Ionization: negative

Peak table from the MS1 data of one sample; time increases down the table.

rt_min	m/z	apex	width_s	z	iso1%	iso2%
8.47	112.988	3.6e5	15	-	-	-
8.47	217.036	3.1e5	12	-	-	-
8.47	226.939	1.9e5	7	-	-	-
8.47	224.941	1.5e5	6	-	-	-
8.47	246.020	1.1e5	4	-	-	-
8.47	315.034	1.1e5	3	-	-	-
8.47	376.026	9.7e4	4	-	-	-
8.47	290.028	9.1e4	3	-	-	-
8.49	305.015	4.5e5	12	-	-	-
8.49	317.016	1.8e5	9	-	-	-
8.49	298.025	1.4e5	6	-	-	-
8.49	229.000	1.4e5	4	-	-	-
8.49	446.047	1.0e5	4	-	-	-
8.49	367.016	9.8e4	21	-	-	-
8.49	330.022	9.7e4	6	-	-	-
8.49	344.044	9.7e4	3	-	-	-
8.52	318.064	5.2e5	21	-	-	-
8.52	183.007	3.0e5	7	-	-	-
8.52	317.068	2.0e5	15	-	-	-
8.52	333.028	1.4e5	4	-	-	-
8.54	312.010	9.2e4	12	-	-	-
8.54	291.023	4.6e4	9	-	-	-
8.54	435.060	4.4e4	9	-	-	-
8.54	202.973	4.1e5	13	-	-	-
8.54	322.047	3.2e5	9	-	-	-
8.54	305.033	2.0e5	17	-	-	-
8.54	363.038	1.7e5	14	1	12	-
8.54	423.040	1.6e5	12	-	-	-
8.54	244.986	1.3e5	4	-	-	-
8.54	396.079	1.1e5	4	-	-	-
8.56	345.028	3.7e5	7	1	6	-
8.56	299.022	3.0e5	8	1	9	-
8.56	358.016	8.0e4	18	-	-	-
8.56	344.032	5.9e4	10	-	-	-
8.56	379.033	5.1e4	10	-	-	-
8.56	285.025	4.8e4	19	-	-	-
8.56	374.054	4.6e4	12	-	-	-
8.56	290.089	4.0e4	15	-	-	-
8.57	196.986	4.6e5	10	-	-	-
8.57	86.001	3.8e5	10	-	-	-
8.57	222.992	3.6e5	3	-	-	-
8.57	246.057	3.0e5	6	-	-	-
8.57	144.003	2.8e5	7	-	-	-
8.57	269.879	2.7e5	11	-	-	-
8.57	350.054	2.6e5	21	-	-	-
8.57	261.025	2.0e5	4	-	-	-
8.57	319.068	1.7e5	7	-	-	-
8.57	271.876	1.7e5	13	-	-	-
8.57	357.031	1.4e5	4	-	-	-
8.57	297.024	1.2e5	7	-	-	-
8.59	83.014	4.5e5	31	-	-	-
8.59	160.842	3.5e5	16	-	-	-
8.59	371.047	3.1e5	12	-	-	-
8.59	316.037	2.2e5	15	-	-	-
8.59	295.013	1.9e5	6	-	-	-
8.59	74.025	1.7e5	6	-	-	-
8.59	362.054	1.6e5	10	-	-	-
8.59	329.015	1.5e5	4	-	-	-
8.59	366.068	1.0e5	10	-	-	-
8.59	398.059	9.3e4	7	-	-	-
8.59	277.934	9.2e4	4	-	-	-
8.62	359.024	1.5e5	13	1	9	-
8.62	235.046	1.0e5	4	-	-	-
8.62	230.987	1.0e5	4	-	-	-
8.62	442.038	9.0e4	4	-	-	-
8.64	228.010	3.9e5	3	-	-	-
8.64	336.047	3.4e5	18	-	-	-
8.64	246.026	3.4e5	7	1	27	-
8.64	244.023	3.1e5	7	-	-	-
8.64	320.063	2.0e5	14	-	-	-
8.64	325.042	1.6e5	11	-	-	-
8.64	229.000	1.4e5	4	-	-	-
8.64	336.058	1.2e5	4	-	-	-
8.64	246.020	1.0e5	6	-	-	-
8.64	405.030	1.0e5	12	-	-	-
8.64	408.096	1.0e5	13	-	-	-
8.64	441.089	8.9e4	15	-	-	-
8.64	311.052	8.6e4	4	-	-	-
8.64	254.970	8.5e4	4	-	-	-
8.64	248.055	7.9e4	4	-	-	-
8.64	378.038	7.5e4	4	-	-	-
8.64	307.853	7.2e4	4	-	-	-
8.67	123.061	3.3e5	12	-	-	-
8.67	271.067	2.7e5	7	-	-	-
8.67	161.026	1.7e5	9	-	-	-
8.67	231.051	1.6e5	11	-	-	-
8.67	390.037	1.4e5	13	-	-	-
8.67	247.046	1.2e5	13	-	-	-
8.67	431.051	8.6e4	7	-	-	-
8.67	594.114	8.6e4	16	-	-	-
8.67	438.053	8.3e4	4	-	-	-
8.67	351.021	8.0e4	4	-	-	-
8.67	467.086	6.4e4	6	-	-	-
8.69	402.118	1.6e5	15	-	-	-
8.69	391.033	5.0e5	16	-	-	-
8.69	134.046	4.3e5	12	-	-	-
8.69	135.039	4.3e5	9	-	-	-
8.69	345.076	3.0e5	10	-	-	-
8.69	294.070	2.3e5	11	-	-	-
8.69	98.025	2.1e5	28	-	-	-
8.69	192.989	1.8e5	12	-	-	-
8.69	309.103	1.6e5	9	-	-	-
8.69	293.050	1.5e5	11	-	-	-
8.69	144.003	1.5e5	13	-	-	-
8.69	133.014	1.4e5	27	-	-	-
8.69	116.035	1.3e5	25	-	-	-
8.69	276.045	1.2e5	13	-	-	-
8.69	394.080	1.0e5	4	-	-	-
8.69	350.043	9.2e4	4	-	-	-
8.69	100.012	8.8e4	27	-	-	-
8.69	438.094	8.7e4	6	-	-	-
8.69	349.040	8.0e4	11	-	-	-
8.69	440.073	7.1e4	6	-	-	-
8.69	449.075	6.9e4	4	-	-	-
8.69	344.980	6.6e4	4	-	-	-
8.69	237.125	6.5e4	4	-	-	-
8.69	396.079	6.2e4	4	-	-	-
8.69	518.137	5.7e4	7	-	-	-
8.69	259.046	5.4e4	4	-	-	-
8.69	442.074	5.2e4	6	-	-	-
8.71	369.014	1.5e5	5	-	-	-
8.71	242.080	5.3e5	10	-	-	-
8.71	154.062	4.5e5	18	-	-	-
8.71	392.133	3.1e5	7	1	8	-
8.71	307.031	3.0e5	21	-	-	-
8.71	391.002	2.2e5	7	-	-	-
8.71	279.179	1.9e5	4	-	-	-
8.71	278.932	1.8e5	6	-	-	-
8.71	343.053	1.6e5	9	-	-	-
8.71	84.009	1.6e5	28	-	-	-
8.71	162.013	1.4e5	25	-	-	-
8.71	207.015	1.4e5	6	-	-	-
8.71	500.126	1.3e5	7	-	-	-
8.71	283.265	1.3e5	7	-	-	-
8.71	318.036	1.2e5	4	-	-	-
8.71	138.020	1.2e5	24	-	-	-
8.71	364.107	1.1e5	14	-	-	-
8.71	297.047	1.0e5	9	-	-	-
8.71	114.056	9.4e4	6	-	-	-
8.71	341.019	9.1e4	7	-	-	-
8.71	357.031	8.1e4	6	-	-	-
8.71	324.066	7.5e4	7	-	-	-
8.71	469.030	7.3e4	4	-	-	-
8.71	279.024	7.0e4	4	-	-	-
8.71	344.079	7.0e4	12	-	-	-
8.71	393.080	6.6e4	10	-	-	-
8.71	351.058	6.6e4	4	-	-	-
8.71	332.044	6.4e4	6	-	-	-
8.71	237.062	6.1e4	4	-	-	-
8.71	281.248	5.3e4	4	-	-	-
8.73	278.071	4.5e4	7	-	-	-
8.74	121.030	2.5e5	33	-	-	-
8.74	144.996	1.3e5	6	-	-	-
8.74	279.172	9.2e4	7	-	-	-
8.74	316.117	6.5e4	9	-	-	-
8.74	304.037	6.3e4	25	-	-	-
8.74	411.090	5.8e4	4	-	-	-
8.74	316.061	5.4e4	6	-	-	-
8.74	273.073	5.0e4	4	-	-	-
8.74	302.052	4.9e4	4	-	-	-
8.74	249.109	4.8e4	3	-	-	-
8.74	326.074	4.5e4	6	-	-	-
8.74	401.110	4.0e4	12	-	-	-
8.76	177.041	2.0e5	28	-	-	-
8.76	239.004	1.5e5	25	-	-	-
8.76	129.056	1.2e5	25	-	-	-
8.76	466.134	1.1e5	9	-	-	-
8.76	137.037	8.2e4	7	-	-	-
8.76	278.924	7.7e4	6	-	-	-
8.76	100.041	6.3e4	10	-	-	-
8.76	243.084	5.1e4	6	-	-	-
8.76	346.079	4.8e4	9	-	-	-
8.78	233.031	2.5e5	29	-	-	-
8.79	323.063	4.1e5	25	-	-	-
8.79	92.048	2.7e5	15	-	-	-
8.79	88.041	2.5e5	12	-	-	-
8.79	256.096	2.0e5	10	1	6	-
8.79	441.070	1.8e5	32	-	-	-
8.79	378.098	1.7e5	9	1	17	-
8.79	74.025	1.6e5	27	-	-	-
8.79	440.153	1.4e5	15	-	-	-
8.79	367.070	1.3e5	12	-	-	-
8.79	157.051	1.3e5	9	-	-	-
8.79	135.040	1.2e5	6	-	-	-
8.79	145.064	9.9e4	7	-	-	-
8.79	112.012	9.4e4	22	-	-	-
8.79	100.988	9.2e4	6	-	-	-
8.79	155.035	8.2e4	13	-	-	-
8.79	293.176	7.3e4	30	-	-	-
8.79	287.040	6.9e4	25	-	-	-
8.79	295.067	6.8e4	5	-	-	-
8.79	277.145	6.8e4	9	-	-	-
8.79	227.016	6.5e4	4	-	-	-
8.79	323.079	5.5e4	34	-	-	-
8.79	86.001	5.3e4	6	-	-	-
8.79	237.004	4.5e4	3	-	-	-
8.79	294.983	4.3e4	4	-	-	-
8.79	375.087	4.3e4	9	-	-	-
8.79	293.076	4.2e4	12	-	-	-
8.79	238.008	4.2e4	9	-	-	-
8.79	322.059	4.0e4	24	-	-	-
8.79	346.118	3.9e4	6	-	-	-
8.81	179.056	1.1e5	24	-	-	-
8.81	387.079	7.0e4	13	-	-	-
8.81	365.085	4.3e4	4	-	-	-
8.81	223.046	3.9e4	5	-	-	-
8.84	112.988	4.5e5	13	-	-	-
8.84	448.123	1.5e5	13	1	20	-
8.84	368.089	1.1e5	8	-	-	-
8.84	215.056	1.1e5	13	-	-	-
8.84	130.087	1.0e5	21	-	-	-
8.84	160.025	9.3e4	24	-	-	-
8.84	338.063	8.1e4	9	-	-	-
8.84	370.089	8.1e4	5	-	-	-
8.84	348.058	7.8e4	19	-	-	-
8.84	164.985	7.2e4	15	-	-	-
8.84	422.144	6.5e4	7	-	-	-
8.84	152.036	6.1e4	16	-	-	-
8.84	451.091	4.7e4	4	-	-	-
8.84	245.007	4.4e4	7	-	-	-
8.86	343.035	1.1e5	6	-	-	-
8.86	143.035	1.0e5	18	-	-	-
8.86	145.051	1.0e5	19	-	-	-
8.86	143.072	6.5e4	9	-	-	-
8.86	144.994	5.1e4	6	-	-	-
8.86	442.074	4.9e4	7	-	-	-
8.86	217.030	4.7e4	13	-	-	-
8.86	146.046	4.5e4	10	-	-	-
8.86	156.030	4.1e4	6	-	-	-
8.86	244.047	3.9e4	21	-	-	-
8.89	369.085	4.2e5	10	-	-	-
8.89	337.058	3.4e5	15	-	-	-
8.89	125.024	1.3e5	24	-	-	-
8.89	331.556	9.8e4	7	-	-	-
8.89	188.020	7.4e4	15	-	-	-
8.89	269.014	7.1e4	14	-	-	-
8.89	200.020	7.0e4	16	-	-	-
8.89	100.004	6.0e4	15	-	-	-
8.89	157.087	5.6e4	10	-	-	-
8.89	173.069	5.0e4	13	-	-	-
8.89	357.057	4.5e4	6	-	-	-
8.89	351.022	4.2e4	13	-	-	-
8.91	338.078	5.7e5	12	-	-	-
8.91	686.104	6.9e4	10	1	33	-
8.91	379.050	4.3e4	12	-	-	-
8.91	357.068	2.7e5	13	-	-	-
8.91	354.058	1.6e5	27	-	-	-
8.91	348.075	9.1e4	12	-	-	-
8.91	353.073	8.6e4	14	-	-	-
8.91	330.047	8.5e4	16	-	-	-
8.91	333.045	8.4e4	18	-	-	-
8.91	413.075	7.8e4	12	-	-	-
8.91	185.112	7.7e4	13	-	-	-
8.91	364.070	7.4e4	13	-	-	-
8.91	100.987	7.4e4	15	-	-	-
8.91	118.023	7.4e4	12	-	-	-
8.91	111.020	6.7e4	21	-	-	-
8.91	345.067	6.4e4	9	-	-	-
8.91	409.099	6.1e4	19	-	-	-
8.91	204.999	6.0e4	6	-	-	-
8.91	317.049	5.9e4	9	-	-	-
8.91	441.051	5.5e4	18	-	-	-
8.91	204.015	4.6e4	12	-	-	-
8.91	435.096	4.4e4	6	-	-	-
8.91	397.061	4.3e4	12	-	-	-
8.91	273.073	4.1e4	12	-	-	-
8.93	383.065	5.6e5	15	1	11	-
8.93	382.066	1.6e5	20	-	-	-
8.93	382.081	1.5e5	15	1	21	-
8.94	145.025	1.5e5	7	-	-	-
8.94	336.063	1.3e5	6	-	-	-
8.94	381.032	1.1e5	10	-	-	-
8.94	101.005	9.0e4	9	-	-	-
8.94	159.067	6.1e4	7	-	-	-
8.94	93.035	4.8e4	10	-	-	-
8.94	302.052	4.4e4	10	-	-	-
8.94	181.995	4.3e4	7	-	-	-
8.96	401.058	5.7e5	13	-	-	-
8.96	197.808	4.8e5	10	-	-	-
8.96	145.022	4.3e5	7	-	-	-
8.96	144.969	3.7e5	12	-	-	-
8.96	83.014	3.6e5	9	-	-	-
8.96	195.811	3.4e5	9	-	-	-
8.96	128.983	3.2e5	13	-	-	-
8.96	319.032	2.7e5	13	1	9	47
8.96	364.058	2.3e5	13	-	-	-
8.96	277.057	1.8e5	28	-	-	-
8.96	381.085	1.4e5	10	-	-	-
8.96	380.065	1.0e5	13	-	-	-
8.96	366.058	9.4e4	12	-	-	-
8.96	145.001	8.7e4	12	-	-	-
8.96	135.945	8.4e4	16	-	-	-
8.96	135.038	7.9e4	7	-	-	-
8.96	227.202	7.0e4	18	-	-	-
8.96	126.020	6.5e4	12	-	-	-
8.96	217.036	5.9e4	6	-	-	-
8.96	294.083	5.9e4	14	-	-	-
8.96	358.072	5.7e4	4	-	-	-
8.96	86.001	5.4e4	9	-	-	-
8.96	274.057	5.1e4	9	-	-	-
8.96	291.053	5.0e4	9	-	-	-
8.96	294.994	4.8e4	10	-	-	-
8.96	154.088	4.6e4	7	-	-	-
8.96	395.047	4.1e4	7	-	-	-
8.96	313.067	4.1e4	7	-	-	-
8.96	263.041	4.1e4	9	-	-	-
8.99	130.023	3.7e5	44	1	14	-
8.99	102.020	3.6e5	49	-	-	-
8.99	166.055	2.4e5	27	-	-	-
8.99	199.805	1.9e5	9	-	-	-
8.99	419.068	1.8e5	13	1	16	-
8.99	144.966	1.7e5	12	-	-	-
8.99	334.059	1.3e5	26	1	36	-
8.99	439.090	1.1e5	16	-	-	-
8.99	381.049	1.1e5	19	-	-	-
8.99	91.022	1.0e5	22	-	-	-
8.99	80.965	7.8e4	18	-	-	-
8.99	162.041	7.1e4	7	-	-	-
8.99	380.049	6.7e4	13	-	-	-
8.99	127.040	5.9e4	7	-	-	-
8.99	112.040	5.8e4	10	-	-	-
8.99	156.031	5.6e4	6	-	-	-
8.99	465.070	5.2e4	9	-	-	-
8.99	137.105	4.9e4	6	-	-	-
8.99	245.007	4.6e4	9	-	-	-
8.99	361.040	4.5e4	18	-	-	-
9.01	352.070	3.7e5	21	-	-	-
9.01	408.060	3.3e5	16	-	-	-
9.01	409.080	1.3e5	11	-	-	-
9.01	425.086	7.4e4	12	-	-	-
9.01	427.055	6.4e4	12	-	-	-
9.01	130.015	5.2e5	38	-	-	-
9.01	151.040	3.5e5	30	-	-	-
9.01	409.044	2.9e5	10	1	13	-
9.01	219.176	2.5e5	27	-	-	-
9.01	351.074	2.1e5	9	-	-	-
9.01	160.842	2.0e5	9	-	-	-
9.01	76.970	1.9e5	27	-	-	-
9.01	157.124	1.8e5	27	-	-	-
9.01	222.992	1.6e5	5	-	-	-
9.01	304.068	1.6e5	34	-	-	-
9.01	88.988	1.4e5	18	-	-	-
9.01	129.031	1.3e5	19	-	-	-
9.01	95.980	1.2e5	25	-	-	-
9.01	143.108	1.2e5	25	-	-	-
9.01	212.020	1.0e5	16	-	-	-
9.01	402.061	9.6e4	10	-	-	-
9.01	132.868	9.5e4	15	-	-	-
9.01	142.015	8.6e4	19	-	-	-
9.01	426.071	7.9e4	10	-	-	-
9.01	405.086	7.4e4	9	-	-	-
9.01	100.041	7.3e4	9	-	-	-
9.01	191.011	7.2e4	10	-	-	-
9.01	333.063	7.0e4	7	-	-	-
9.01	353.037	6.8e4	27	-	-	-
9.01	171.103	6.7e4	16	-	-	-
9.01	171.030	5.7e4	10	-	-	-
9.01	408.083	5.3e4	9	-	-	-
9.01	230.987	4.8e4	10	-	-	-
9.01	333.028	4.4e4	12	-	-	-
9.01	397.044	4.2e4	10	-	-	-
9.01	424.055	4.2e4	4	-	-	-
9.03	408.048	7.3e4	10	-	-	-
9.03	379.033	6.8e4	10	-	-	-
9.03	538.083	4.7e4	7	-	-	-
9.04	203.020	2.0e5	9	-	-	-
9.04	321.081	1.4e5	13	-	-	-
9.04	113.036	1.2e5	24	-	-	-
9.04	343.029	6.3e4	6	-	-	-
9.04	256.237	5.8e4	7	-	-	-
9.04	277.038	5.3e4	7	-	-	-
9.04	173.046	4.9e4	7	-	-	-
9.06	362.042	4.8e4	12	-	-	-
9.06	339.058	5.5e5	6	1	8	-
9.06	228.000	5.2e5	28	-	-	-
9.06	245.031	4.7e5	13	1	11	-
9.06	218.031	4.1e5	22	-	-	-
9.06	341.073	3.8e5	6	-	-	-
9.06	119.035	3.4e5	24	-	-	-
9.06	248.974	3.4e5	27	-	-	-
9.06	148.033	2.9e5	30	-	-	-
9.06	238.979	2.6e5	12	-	-	-
9.06	127.999	2.1e5	27	-	-	-
9.06	232.984	1.7e5	7	-	-	-
9.06	201.041	1.3e5	10	-	-	-
9.06	235.046	1.2e5	22	-	-	-
9.06	441.089	1.0e5	7	1	11	-
9.06	698.083	1.0e5	9	-	-	-
9.06	157.051	1.0e5	7	-	-	-
9.06	278.003	8.6e4	3	-	-	-
9.06	118.999	8.2e4	22	-	-	-
9.06	397.026	8.0e4	6	-	-	-
9.06	343.077	6.5e4	6	-	-	-
9.06	541.056	6.0e4	10	-	-	-
9.06	329.033	5.6e4	4	-	-	-
9.06	576.032	5.6e4	7	-	-	-
9.06	409.064	5.2e4	16	-	-	-
9.06	234.981	5.1e4	4	-	-	-
9.06	246.020	5.0e4	18	-	-	-
9.06	406.045	4.6e4	13	-	-	-
